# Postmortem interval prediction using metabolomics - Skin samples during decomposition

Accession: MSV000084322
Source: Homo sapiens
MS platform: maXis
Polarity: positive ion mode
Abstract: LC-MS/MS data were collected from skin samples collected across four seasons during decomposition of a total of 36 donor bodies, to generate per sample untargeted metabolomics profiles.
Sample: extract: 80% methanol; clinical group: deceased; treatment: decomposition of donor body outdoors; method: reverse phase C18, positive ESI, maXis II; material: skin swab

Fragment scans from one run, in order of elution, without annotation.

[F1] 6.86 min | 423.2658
abundant (>50%)	180.991; 227.202
less abundant (15-50%)	95.087
low abundance (<15%)	97.093; 98.990; 125.060; 133.072; 162.981; 180.962; 181.999; 193.195; 196.094; 198.101; 199.003; 199.072; 210.068; 221.147; 237.062; 239.136; 255.228; 256.225; 293.125; 305.199; 310.946; 349.161; 367.127; 367.187; 420.759

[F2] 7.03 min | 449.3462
abundant (>50%)	255.230; 447.277
low abundance (<15%)	95.087; 100.066; 137.117; 201.146; 210.985; 227.201; 227.225; 243.155; 254.242; 255.186; 256.230; 257.223; 263.888; 279.064; 319.113; 321.086; 321.125; 323.131; 335.274; 338.805; 357.070; 368.327; 424.024; 435.352; 447.152; 447.185

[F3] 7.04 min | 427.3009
abundant (>50%)	427.305
low abundance (<15%)	98.979; 122.058; 123.083; 167.069; 171.125; 176.968; 195.066; 196.188; 213.076; 225.136; 228.007; 228.196; 241.076; 251.132; 269.130; 270.970; 272.161; 293.102; 297.133; 301.276; 325.199; 325.348; 353.177; 353.209; 357.332; 409.309; 425.270

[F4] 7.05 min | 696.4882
abundant (>50%)	215.127; 227.201
less abundant (15-50%)	163.075; 228.203; 696.490
low abundance (<15%)	98.987; 105.032; 164.074; 194.100; 197.121; 199.135; 211.113; 215.086; 216.126; 241.138; 259.157; 271.227; 281.250; 303.180; 343.155; 346.236; 351.269; 383.265; 479.260; 677.441; 679.470; 693.407; 694.441

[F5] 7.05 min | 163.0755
abundant (>50%)	163.079
less abundant (15-50%)	105.032

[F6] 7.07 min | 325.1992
abundant (>50%)	325.198
less abundant (15-50%)	98.982
low abundance (<15%)	97.067; 98.959; 117.000; 135.073; 149.103; 160.966; 186.208; 209.129; 211.139; 269.113; 291.161; 293.112; 307.258; 308.226; 323.212

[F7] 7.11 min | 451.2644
abundant (>50%)	451.261
low abundance (<15%)	133.857; 188.925; 193.111; 208.099; 210.961; 216.869; 229.144; 233.073; 255.232; 301.899; 307.149; 377.407; 395.210; 396.212; 432.281; 432.395; 434.304; 435.261; 448.280; 449.195; 449.235; 449.326; 449.741

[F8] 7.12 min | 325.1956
abundant (>50%)	325.199
less abundant (15-50%)	98.987
low abundance (<15%)	121.101; 186.212; 233.032; 244.737; 265.258; 266.204; 304.206; 305.267; 323.162

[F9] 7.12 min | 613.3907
abundant (>50%)	227.201; 613.384
less abundant (15-50%)	228.211; 261.106; 265.145; 337.108; 373.242; 597.424; 611.379
low abundance (<15%)	98.982; 131.074; 133.087; 181.122; 201.060; 209.046; 209.118; 231.116; 255.230; 256.234; 261.065; 262.114; 272.226; 294.122; 307.164; 313.143; 316.257; 327.258; 593.326

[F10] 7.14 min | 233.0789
abundant (>50%)	233.080
low abundance (<15%)	232.119; 233.029; 233.128

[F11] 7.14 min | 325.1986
abundant (>50%)	325.197
low abundance (<15%)	98.977; 109.096; 125.135; 137.128; 149.127; 153.121; 175.042; 175.145; 186.200; 187.113; 207.205; 227.193; 267.262; 285.071; 291.241; 291.276; 309.267; 322.005; 323.212

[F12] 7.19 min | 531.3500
abundant (>50%)	531.346
less abundant (15-50%)	529.374
low abundance (<15%)	98.985; 117.087; 163.079; 168.072; 185.124; 187.077; 196.987; 199.123; 227.107; 227.129; 227.200; 256.232; 257.123; 273.230; 295.268; 325.192; 327.272; 351.263; 387.226; 397.203; 441.266; 473.309; 513.339; 528.220; 529.244; 529.311

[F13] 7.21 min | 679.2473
abundant (>50%)	365.135
less abundant (15-50%)	337.105; 366.140
low abundance (<15%)	97.066; 98.984; 123.117; 133.085; 171.087; 200.139; 212.112; 227.203; 283.266; 337.008; 338.114; 339.096; 351.265; 352.277; 365.010; 367.119; 367.149; 367.206; 395.225; 530.424; 610.466; 664.515; 677.242; 677.362; 677.483

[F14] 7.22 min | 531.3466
abundant (>50%)	531.346
less abundant (15-50%)	529.358
low abundance (<15%)	88.038; 116.995; 121.101; 170.001; 175.106; 177.112; 199.090; 199.133; 203.190; 216.923; 227.192; 228.166; 233.069; 233.111; 260.068; 287.195; 291.046; 315.100; 323.128; 323.267; 325.235; 343.082; 345.163; 377.242; 408.261; 515.299

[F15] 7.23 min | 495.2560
abundant (>50%)	495.253
less abundant (15-50%)	383.127
low abundance (<15%)	121.039; 133.089; 171.126; 195.143; 203.091; 222.986; 227.207; 255.229; 256.052; 262.232; 283.170; 283.242; 295.146; 296.233; 327.045; 371.245; 374.247; 395.208; 439.126; 439.191; 440.208; 461.357; 479.240; 479.328; 492.238; 493.378

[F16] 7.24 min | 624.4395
abundant (>50%)	171.136
low abundance (<15%)	133.085; 143.107; 144.114; 157.096; 172.140; 199.168; 200.164; 203.033; 213.115; 215.160; 221.120; 231.182; 234.093; 239.118; 247.205; 255.232; 260.175; 319.051; 337.085; 351.253; 371.169; 501.225; 607.446; 621.396; 621.989; 622.027; 622.396

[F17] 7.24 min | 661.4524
abundant (>50%)	658.487; 661.443
less abundant (15-50%)	227.203; 337.087; 337.108; 659.438; 659.495
low abundance (<15%)	98.963; 98.988; 133.075; 177.096; 188.060; 198.120; 259.173; 265.270; 269.251; 283.163; 331.913; 338.115; 351.261; 365.140; 366.134; 403.197; 411.246; 412.227; 477.223; 547.357; 608.409

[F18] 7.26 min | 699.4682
abundant (>50%)	310.309; 699.459
less abundant (15-50%)	98.984; 227.204; 311.313; 351.265; 680.522
low abundance (<15%)	117.059; 119.089; 163.076; 211.108; 211.136; 227.125; 239.139; 337.100; 349.247; 349.273; 352.263; 353.163; 355.260; 555.400; 665.401; 680.413; 680.459; 680.631; 681.532; 697.408; 697.482

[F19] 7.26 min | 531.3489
abundant (>50%)	531.344
low abundance (<15%)	142.131; 165.062; 187.145; 190.156; 216.921; 218.205; 223.019; 229.211; 238.182; 252.093; 264.134; 279.076; 280.088; 291.126; 327.222; 331.151; 335.197; 360.308; 383.286; 385.218; 449.388; 456.165; 513.370; 524.490; 529.276; 529.323; 529.403

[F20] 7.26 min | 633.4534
abundant (>50%)	633.452
less abundant (15-50%)	283.259; 307.268; 308.263; 631.411
low abundance (<15%)	88.082; 98.975; 134.085; 180.970; 193.122; 221.139; 221.229; 261.111; 268.959; 279.192; 283.199; 284.264; 308.232; 310.302; 317.162; 337.113; 351.239; 351.290; 365.147; 395.236; 438.335; 449.224; 473.280

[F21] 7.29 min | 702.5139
abundant (>50%)	351.260; 702.509
less abundant (15-50%)	98.985; 227.199; 495.257; 699.473
low abundance (<15%)	113.015; 116.990; 133.087; 163.076; 211.100; 239.133; 255.227; 256.236; 337.084; 349.255; 350.268; 351.212; 352.265; 355.284; 365.127; 365.146; 393.202; 415.222; 439.268; 699.331; 699.378; 700.444

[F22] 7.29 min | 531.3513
abundant (>50%)	529.366; 531.353
low abundance (<15%)	161.140; 163.078; 167.160; 178.027; 181.085; 183.915; 188.904; 191.063; 207.123; 228.206; 233.122; 235.128; 235.253; 249.155; 273.030; 285.095; 308.282; 309.278; 315.208; 319.226; 320.204; 385.157; 395.248; 400.274; 453.331; 529.279

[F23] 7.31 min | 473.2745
abundant (>50%)	471.319
less abundant (15-50%)	161.122; 203.013; 231.019; 282.284; 283.161; 283.263; 287.074; 298.165; 299.170; 315.149; 335.206; 417.202; 456.375; 471.391
low abundance (<15%)	166.979; 173.122; 189.131; 211.096; 227.110; 254.867; 277.116; 280.194; 343.139; 343.163; 411.313; 412.370; 471.230

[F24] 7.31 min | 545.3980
abundant (>50%)	545.402
less abundant (15-50%)	133.085; 283.267; 307.266; 337.100
low abundance (<15%)	89.064; 97.071; 105.064; 116.070; 139.117; 177.091; 177.114; 181.116; 227.088; 243.142; 283.150; 283.229; 284.258; 308.257; 308.283; 352.262; 380.104; 443.236; 529.336; 542.404; 543.343; 543.390; 543.430

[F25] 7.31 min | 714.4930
abundant (>50%)	255.235; 365.127
less abundant (15-50%)	115.080; 171.136; 173.149; 199.169; 227.125; 228.213; 241.225; 255.198; 256.228; 265.189; 275.185; 284.130; 366.144; 523.359; 711.465; 712.438; 712.483
low abundance (<15%)	177.109; 178.115; 228.156; 254.217; 267.003; 282.267; 373.249; 416.153; 568.378

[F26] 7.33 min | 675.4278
abundant (>50%)	675.429
low abundance (<15%)	163.072; 194.063; 199.171; 245.155; 255.230; 256.211; 256.233; 257.222; 279.182; 307.267; 325.198; 337.098; 338.104; 351.264; 365.076; 365.132; 366.136; 395.217; 447.218; 614.463; 629.394; 630.426; 671.466; 672.433; 672.511; 673.302; 673.443

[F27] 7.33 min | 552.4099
abundant (>50%)	171.138
less abundant (15-50%)	552.413
low abundance (<15%)	98.982; 133.032; 143.110; 155.013; 170.955; 172.139; 173.101; 173.157; 176.966; 199.169; 215.158; 224.095; 226.229; 227.203; 228.204; 234.118; 240.181; 255.225; 269.243; 285.142; 310.320; 311.305; 312.315; 337.061; 507.261; 534.416

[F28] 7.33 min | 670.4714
abundant (>50%)	255.231; 670.469
less abundant (15-50%)	256.237
low abundance (<15%)	89.062; 125.092; 133.091; 147.082; 185.127; 227.191; 255.149; 256.145; 295.095; 325.188; 365.133; 366.130; 373.243; 405.318; 425.021; 435.258; 443.719; 525.308; 569.384; 571.244; 626.464; 653.462; 666.878; 667.459; 668.491

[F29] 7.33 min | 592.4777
abundant (>50%)	310.310
less abundant (15-50%)	311.316; 592.475
low abundance (<15%)	118.086; 137.100; 171.141; 197.116; 227.153; 233.093; 251.122; 255.186; 255.225; 278.174; 284.989; 289.055; 307.969; 310.251; 312.311; 325.278; 326.211; 331.220; 337.101; 349.189; 353.184; 368.312; 403.194; 589.382; 590.416

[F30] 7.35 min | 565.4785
abundant (>50%)	310.310; 548.454
less abundant (15-50%)	549.450
low abundance (<15%)	169.160; 171.135; 199.169; 217.079; 226.180; 260.151; 282.192; 283.254; 311.315; 312.310; 325.172; 325.195; 365.144; 399.348; 417.263; 445.191; 481.262; 515.378; 548.336; 549.301; 549.380; 550.335; 550.465; 563.084; 563.358

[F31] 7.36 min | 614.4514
abundant (>50%)	227.202; 612.412; 614.444
less abundant (15-50%)	173.138; 175.154; 227.159; 228.210; 255.224; 256.225; 310.221; 337.058; 475.238; 527.981; 597.449; 611.409
low abundance (<15%)	89.060; 179.152; 205.127; 226.158; 287.153; 297.174; 313.267; 387.279; 407.240; 474.123; 481.312; 597.410; 612.304

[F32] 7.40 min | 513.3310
abundant (>50%)	258.167; 277.077; 337.167; 441.271
less abundant (15-50%)	170.128; 171.137; 185.094; 199.159; 211.122; 227.211; 227.240; 228.212; 230.145; 281.096; 283.245; 295.158; 313.277; 323.182; 361.141; 365.152; 393.161; 400.978; 469.299; 493.358; 495.383; 498.387; 510.386; 511.074

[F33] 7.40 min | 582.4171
abundant (>50%)	255.230; 582.423
less abundant (15-50%)	256.236; 309.277
low abundance (<15%)	97.105; 133.061; 139.025; 163.072; 211.055; 233.078; 237.130; 255.172; 256.199; 257.125; 257.253; 269.111; 275.058; 278.087; 299.237; 307.138; 323.072; 345.174; 351.085; 371.131; 387.317; 435.177; 537.408; 579.339

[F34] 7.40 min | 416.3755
abundant (>50%)	109.082; 133.088; 191.106; 245.191; 310.313; 313.283; 315.296; 373.250; 374.244
less abundant (15-50%)	111.081; 149.116; 165.148; 169.063; 171.117; 173.136; 207.185; 234.219; 245.149; 268.120; 273.182; 273.254; 311.306; 330.193; 343.193; 357.241; 373.308; 384.340; 399.317

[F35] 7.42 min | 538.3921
abundant (>50%)	255.232
less abundant (15-50%)	256.233; 538.389
low abundance (<15%)	87.048; 133.088; 149.141; 161.056; 183.074; 227.214; 245.140; 253.211; 254.093; 257.230; 257.258; 258.251; 265.165; 282.285; 294.143; 299.258; 309.291; 325.086; 325.194; 391.118; 421.219; 493.371; 493.393; 521.369; 536.375

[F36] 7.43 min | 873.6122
abundant (>50%)	283.262
less abundant (15-50%)	284.258; 873.608
low abundance (<15%)	89.042; 117.071; 131.066; 133.082; 177.110; 191.072; 221.088; 221.132; 255.224; 277.057; 283.125; 284.218; 327.214; 353.230; 354.220; 415.335; 440.354; 442.269; 485.288; 547.406; 601.225; 654.456; 807.566; 870.493; 870.612

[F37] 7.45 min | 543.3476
abundant (>50%)	543.351
less abundant (15-50%)	103.044; 255.205; 255.241; 278.184; 284.234
low abundance (<15%)	89.059; 93.070; 117.098; 153.005; 163.069; 193.123; 197.051; 198.192; 209.150; 211.108; 228.143; 231.074; 235.132; 236.065; 243.050; 247.168; 368.218; 410.092; 425.162; 467.030; 483.366; 541.361

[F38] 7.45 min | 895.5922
abundant (>50%)	895.598
low abundance (<15%)	97.053; 172.145; 189.111; 232.999; 238.276; 255.234; 262.998; 270.153; 284.266; 306.176; 333.255; 373.238; 433.277; 577.367; 601.259; 602.283; 625.448; 785.583; 808.425; 808.477; 808.532; 808.554; 810.479; 891.605; 891.649; 892.586; 893.558

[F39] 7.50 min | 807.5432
abundant (>50%)	807.539
low abundance (<15%)	111.094; 133.109; 154.881; 184.075; 196.027; 199.145; 199.165; 225.054; 227.204; 233.036; 255.238; 275.131; 283.269; 284.200; 346.224; 411.132; 495.308; 505.364; 525.151; 551.292; 557.257; 703.453; 719.480; 804.471; 804.578; 805.466; 805.503

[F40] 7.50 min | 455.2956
abundant (>50%)	455.295
low abundance (<15%)	147.081; 168.977; 169.001; 170.008; 171.133; 196.977; 197.006; 199.160; 215.003; 217.024; 227.187; 229.040; 232.931; 237.100; 237.120; 253.075; 271.065; 271.097; 281.136; 296.099; 309.145; 327.142; 369.058; 383.076; 401.220; 421.309; 453.322

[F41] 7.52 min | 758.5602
abundant (>50%)	283.265
less abundant (15-50%)	284.271; 698.513; 758.568
low abundance (<15%)	110.104; 165.085; 177.122; 209.118; 220.129; 227.051; 253.146; 255.228; 282.255; 283.118; 285.236; 285.271; 329.232; 389.257; 395.254; 407.238; 511.311; 537.376; 675.459; 676.402; 697.526; 741.533; 755.476; 756.381

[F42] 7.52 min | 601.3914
abundant (>50%)	601.384
less abundant (15-50%)	319.137
low abundance (<15%)	117.095; 153.093; 207.123; 213.064; 221.001; 227.200; 233.102; 249.190; 251.119; 255.120; 255.233; 256.232; 267.007; 275.039; 275.125; 279.142; 321.054; 343.058; 391.228; 459.356; 598.414; 598.445; 599.247; 599.338; 599.371; 599.410

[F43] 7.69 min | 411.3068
abundant (>50%)	411.302
less abundant (15-50%)	409.300
low abundance (<15%)	107.086; 119.074; 150.131; 156.021; 225.209; 317.995; 331.215; 335.292; 347.053; 351.224; 351.249; 373.241; 373.276; 375.313; 393.338; 407.021

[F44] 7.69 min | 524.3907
abundant (>50%)	524.388
less abundant (15-50%)	227.196; 283.254; 441.339; 521.331; 521.412; 522.411
low abundance (<15%)	107.100; 141.058; 169.093; 180.116; 181.124; 182.006; 195.132; 209.082; 229.926; 237.072; 239.130; 255.226; 277.100; 284.266; 366.140; 367.286; 371.324; 382.247; 407.351; 509.087; 522.372

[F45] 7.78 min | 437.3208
abundant (>50%)	437.322
less abundant (15-50%)	98.986
low abundance (<15%)	98.965; 156.050; 158.854; 173.095; 174.093; 191.113; 199.050; 219.214; 221.111; 227.200; 239.139; 240.141; 243.162; 249.001; 254.300; 257.150; 363.297; 379.264; 379.302; 380.304; 397.139; 400.291; 400.316; 417.344; 432.959; 435.264

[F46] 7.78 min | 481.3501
abundant (>50%)	481.352
less abundant (15-50%)	95.087; 97.099; 125.100; 189.107; 227.117; 479.313
low abundance (<15%)	123.119; 125.065; 144.106; 171.057; 171.090; 187.094; 189.071; 198.909; 225.145; 227.208; 239.244; 255.144; 284.207; 339.047; 423.241; 424.382; 462.376; 464.088; 478.003; 479.246; 479.360

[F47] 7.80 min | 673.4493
abundant (>50%)	673.442
low abundance (<15%)	101.060; 118.092; 172.047; 175.147; 179.135; 227.189; 228.214; 255.230; 265.158; 281.152; 283.262; 284.255; 285.282; 303.177; 337.108; 361.300; 375.219; 379.293; 380.297; 393.192; 415.194; 419.228; 485.102; 611.412; 671.323; 671.412; 671.496

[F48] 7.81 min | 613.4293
abundant (>50%)	613.426
low abundance (<15%)	98.102; 98.985; 173.149; 194.114; 225.186; 227.197; 228.202; 233.078; 234.080; 235.076; 239.191; 246.130; 263.134; 283.232; 283.265; 316.190; 350.238; 365.136; 387.239; 403.152; 427.340; 447.103; 597.417; 610.231; 610.893; 611.323; 611.402

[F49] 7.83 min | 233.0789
abundant (>50%)	233.077
low abundance (<15%)	95.081

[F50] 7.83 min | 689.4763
abundant (>50%)	689.477
less abundant (15-50%)	379.301; 411.271; 412.285; 686.433; 686.493
low abundance (<15%)	98.950; 149.058; 227.206; 239.136; 255.236; 257.246; 285.138; 295.193; 313.192; 337.123; 349.135; 393.257; 412.266; 432.177; 447.193; 450.253; 543.365; 685.487; 686.353; 687.397; 687.440; 687.503

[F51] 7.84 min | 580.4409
abundant (>50%)	171.139; 227.201; 580.440
less abundant (15-50%)	143.105; 199.168; 228.210; 283.259
low abundance (<15%)	121.089; 144.115; 164.172; 172.140; 175.089; 205.073; 213.151; 226.212; 228.176; 254.233; 255.228; 262.212; 277.120; 293.109; 297.274; 298.283; 309.273; 311.300; 322.246; 563.413; 565.392
